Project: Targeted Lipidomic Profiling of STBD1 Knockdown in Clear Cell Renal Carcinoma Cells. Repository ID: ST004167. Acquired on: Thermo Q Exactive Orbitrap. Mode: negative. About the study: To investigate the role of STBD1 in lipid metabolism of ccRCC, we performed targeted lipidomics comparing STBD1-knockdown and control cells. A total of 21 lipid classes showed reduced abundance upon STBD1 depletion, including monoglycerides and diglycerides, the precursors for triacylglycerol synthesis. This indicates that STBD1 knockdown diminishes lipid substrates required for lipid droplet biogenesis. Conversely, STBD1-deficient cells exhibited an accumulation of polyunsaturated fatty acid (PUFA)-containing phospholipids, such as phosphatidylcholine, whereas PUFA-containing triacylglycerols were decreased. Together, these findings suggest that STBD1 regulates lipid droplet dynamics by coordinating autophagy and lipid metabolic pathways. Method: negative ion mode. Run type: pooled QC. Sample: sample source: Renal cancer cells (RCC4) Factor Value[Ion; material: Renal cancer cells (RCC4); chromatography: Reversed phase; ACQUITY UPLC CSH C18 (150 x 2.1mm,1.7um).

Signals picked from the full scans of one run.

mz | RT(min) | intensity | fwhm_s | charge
393.894 | 3.90 | 3.2e4 | 11 | -
330.899 | 3.90 | 2.9e4 | 11 | -
415.118 | 3.90 | 2.8e4 | 8 | -
414.119 | 3.90 | 2.7e4 | 8 | -
398.162 | 3.90 | 2.7e4 | 10 | -
466.874 | 3.90 | 2.6e4 | 21 | -
467.837 | 3.90 | 2.5e4 | 10 | -
300.902 | 3.90 | 2.4e4 | 13 | -
201.149 | 3.90 | 2.3e4 | 38 | -
427.859 | 3.90 | 2.3e4 | 11 | -
308.916 | 3.90 | 2.2e4 | 24 | -
288.936 | 3.90 | 2.2e4 | 13 | -
417.119 | 3.90 | 2.2e4 | 10 | -
501.862 | 3.90 | 2.2e4 | 18 | -
526.877 | 3.90 | 2.1e4 | 11 | -
456.862 | 3.90 | 2.0e4 | 16 | -
537.123 | 3.90 | 2.0e4 | 8 | -
438.874 | 3.90 | 1.9e4 | 24 | -
604.872 | 3.90 | 1.8e4 | 11 | -
563.834 | 3.90 | 1.8e4 | 13 | -
492.898 | 3.90 | 1.7e4 | 27 | -
544.822 | 3.90 | 1.6e4 | 14 | -
269.155 | 3.90 | 1.6e4 | 22 | -
392.870 | 3.90 | 1.5e4 | 8 | -
235.926 | 3.93 | 2.0e5 | 24 | -
248.960 | 3.93 | 1.8e5 | 24 | 1
452.923 | 3.93 | 1.8e5 | 13 | 1
384.936 | 3.93 | 1.8e5 | 13 | 1
310.931 | 3.93 | 1.5e5 | 10 | -
520.910 | 3.93 | 1.5e5 | 22 | 1
433.113 | 3.93 | 1.4e5 | 10 | -
396.891 | 3.93 | 1.3e5 | 11 | -
242.943 | 3.93 | 1.3e5 | 13 | 1
588.898 | 3.93 | 1.1e5 | 26 | -
582.881 | 3.93 | 1.1e5 | 24 | -
394.891 | 3.93 | 1.0e5 | 11 | -
231.931 | 3.93 | 8.9e4 | 10 | -
439.889 | 3.93 | 8.7e4 | 10 | 3
431.113 | 3.93 | 7.5e4 | 10 | -
427.115 | 3.93 | 7.4e4 | 8 | -
432.114 | 3.93 | 7.0e4 | 10 | -
508.877 | 3.93 | 7.0e4 | 13 | -
322.914 | 3.93 | 6.7e4 | 10 | -
254.926 | 3.93 | 6.5e4 | 13 | -
371.901 | 3.93 | 6.3e4 | 13 | -
390.902 | 3.93 | 6.2e4 | 10 | -
435.115 | 3.93 | 6.2e4 | 8 | -
239.903 | 3.93 | 5.9e4 | 13 | -
306.919 | 3.93 | 5.5e4 | 32 | -
458.862 | 3.93 | 5.0e4 | 10 | -
446.331 | 3.93 | 4.7e4 | 8 | -
365.888 | 3.93 | 4.7e4 | 11 | -
592.402 | 3.93 | 4.6e4 | 8 | -
656.885 | 3.93 | 4.6e4 | 24 | -
598.854 | 3.93 | 4.6e4 | 10 | -
238.932 | 3.93 | 4.4e4 | 22 | -
398.887 | 3.93 | 4.3e4 | 21 | -
502.224 | 3.93 | 4.2e4 | 8 | -
372.138 | 3.93 | 4.1e4 | 8 | -
443.866 | 3.93 | 3.9e4 | 11 | -
384.885 | 3.93 | 3.9e4 | 22 | -
215.868 | 3.93 | 3.8e4 | 11 | -
492.195 | 3.93 | 3.8e4 | 5 | -
458.890 | 3.93 | 3.8e4 | 10 | -
608.397 | 3.93 | 3.6e4 | 6 | 1
600.854 | 3.93 | 3.6e4 | 11 | -
423.146 | 3.93 | 3.4e4 | 8 | -
421.227 | 3.93 | 3.4e4 | 10 | -
510.154 | 3.93 | 3.3e4 | 8 | -
226.966 | 3.93 | 3.2e4 | 10 | -
433.874 | 3.93 | 3.2e4 | 13 | -
400.909 | 3.93 | 3.1e4 | 10 | -
520.859 | 3.93 | 3.0e4 | 14 | -
498.139 | 3.93 | 3.0e4 | 10 | -
323.221 | 3.93 | 2.9e4 | 11 | -
514.133 | 3.93 | 2.8e4 | 11 | -
511.853 | 3.93 | 2.8e4 | 13 | -
402.885 | 3.93 | 2.8e4 | 11 | -
468.897 | 3.93 | 2.7e4 | 11 | -
476.086 | 3.93 | 2.7e4 | 10 | -
285.909 | 3.93 | 2.7e4 | 13 | -
452.872 | 3.93 | 2.7e4 | 11 | -
358.162 | 3.93 | 2.6e4 | 8 | -
339.233 | 3.93 | 2.6e4 | 13 | -
662.825 | 3.93 | 2.6e4 | 18 | -
205.839 | 3.93 | 2.5e4 | 8 | -
528.845 | 3.93 | 2.4e4 | 13 | -
381.280 | 3.93 | 2.3e4 | 22 | -
361.164 | 3.93 | 2.2e4 | 11 | -
473.306 | 3.93 | 2.2e4 | 13 | -
668.842 | 3.93 | 2.1e4 | 29 | -
388.859 | 3.93 | 2.0e4 | 21 | -
376.904 | 3.93 | 1.9e4 | 13 | -
640.840 | 3.93 | 1.9e4 | 18 | -
283.910 | 3.93 | 1.9e4 | 10 | -
454.850 | 3.93 | 1.9e4 | 26 | -
232.931 | 3.93 | 1.9e4 | 10 | -
570.211 | 3.93 | 1.8e4 | 8 | -
404.882 | 3.93 | 1.8e4 | 13 | -
260.917 | 3.93 | 1.8e4 | 16 | -
